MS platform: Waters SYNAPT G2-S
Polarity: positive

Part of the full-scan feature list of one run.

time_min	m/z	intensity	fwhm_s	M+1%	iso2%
9.91	758.007	5.4e3	8	76	-
9.91	508.377	3.9e3	4	-	-
9.95	733.516	8.2e3	10	78	-
9.95	735.993	6.3e3	9	81	-
9.95	596.908	5.3e3	9	79	-
9.98	594.430	5.1e3	9	68	-
9.99	678.478	1.0e4	7	42	-
9.99	722.503	9.2e3	5	-	-
9.99	711.503	8.9e3	8	71	-
9.99	713.981	7.7e3	9	80	-
9.99	766.530	6.8e3	5	45	-
9.99	727.460	4.6e3	6	-	-
9.99	683.434	4.1e3	6	53	-
9.99	810.555	4.0e3	5	56	-
9.99	771.484	3.4e3	3	-	-
10.01	634.452	1.1e4	4	34	15
10.01	590.425	9.6e3	4	38	-
10.01	691.968	7.1e3	10	76	-
10.01	546.399	6.7e3	4	33	-
10.01	639.408	4.6e3	6	48	-
10.01	655.381	4.5e3	4	-	-
10.01	699.405	3.9e3	4	43	-
10.01	611.356	3.6e3	4	-	-
10.01	595.383	3.5e3	5	-	-
10.01	507.328	3.5e3	4	-	-
10.01	551.357	3.4e3	4	-	-
10.03	689.490	6.7e3	10	75	-
10.03	574.895	3.6e3	8	86	-
10.06	667.478	6.5e3	9	79	-
10.06	669.955	6.1e3	9	76	-
10.08	784.551	4.3e3	9	87	-
10.10	524.370	2.2e4	4	29	-
10.10	647.942	5.1e3	8	83	-
10.11	645.465	5.6e3	8	66	-
10.11	762.537	4.9e3	10	80	-
10.13	765.014	4.3e3	7	83	-
10.15	740.524	5.2e3	9	81	-
10.15	743.002	4.7e3	9	86	-
10.17	623.452	3.8e3	9	70	-
10.17	625.929	3.6e3	10	84	-
10.18	720.988	4.4e3	9	89	-
10.20	718.511	5.8e3	9	71	-
10.22	696.498	4.2e3	10	73	-
10.22	698.976	3.8e3	11	87	-
10.25	524.371	4.2e5	5	25	-
10.25	297.240	4.3e3	7	-	-
10.26	341.266	3.7e3	3	-	-
10.26	676.962	3.4e3	9	82	-
10.28	674.485	3.4e3	9	97	-
10.35	550.385	5.0e3	4	-	-
10.51	311.255	6.3e3	6	-	-
10.53	256.264	4.5e3	3	-	-
10.57	538.385	3.6e3	4	-	-
10.67	282.279	1.3e4	4	-	-
10.89	552.402	4.1e3	4	-	-
11.01	738.495	5.1e3	7	-	-
11.01	724.484	3.7e3	14	-	-
11.02	758.494	3.7e3	18	-	-
11.02	696.457	3.5e3	24	-	-
11.05	721.475	6.4e3	35	-	-
11.05	720.482	4.8e3	18	-	-
11.05	747.492	4.7e3	13	-	-
11.05	709.468	4.7e3	38	-	-
11.05	797.523	3.8e3	10	-	-
11.07	755.497	5.2e3	9	65	-
11.07	749.509	4.6e3	8	-	-
11.07	769.503	4.1e3	15	-	-
11.07	758.109	3.8e3	7	-	-
11.07	753.495	3.8e3	14	-	-
11.07	787.523	3.7e3	16	-	-
11.07	800.542	3.6e3	7	-	-
11.09	758.509	5.0e3	20	-	-
11.09	761.512	4.4e3	5	-	-
11.09	758.310	3.7e3	10	-	-
11.09	734.482	3.7e3	16	-	-
11.09	786.531	3.7e3	13	-	-
11.09	765.506	3.6e3	15	-	-
11.09	816.534	3.4e3	9	-	-
11.10	723.483	5.1e3	13	-	-
11.10	741.494	5.1e3	42	-	-
11.10	706.465	4.5e3	13	-	-
11.10	743.489	4.2e3	19	-	-
11.10	731.483	4.1e3	12	-	-
11.10	714.474	4.0e3	9	-	-
11.10	817.540	3.9e3	19	-	-
11.10	778.922	3.8e3	16	-	-
11.10	698.471	3.7e3	7	81	-
11.12	779.517	5.8e3	12	46	42
11.12	777.531	4.5e3	18	-	-
11.12	722.474	3.8e3	21	-	-
11.12	748.510	3.7e3	28	-	-
11.12	707.460	3.6e3	30	-	-
11.12	754.511	3.5e3	20	-	-
11.14	742.488	4.8e3	17	-	-
11.14	677.449	4.5e3	17	45	-
11.14	701.463	4.3e3	29	-	-
11.14	790.523	3.7e3	12	-	-
11.14	740.899	3.7e3	13	-	-
11.14	770.117	3.5e3	13	-	-
11.15	778.524	7.4e3	13	-	-
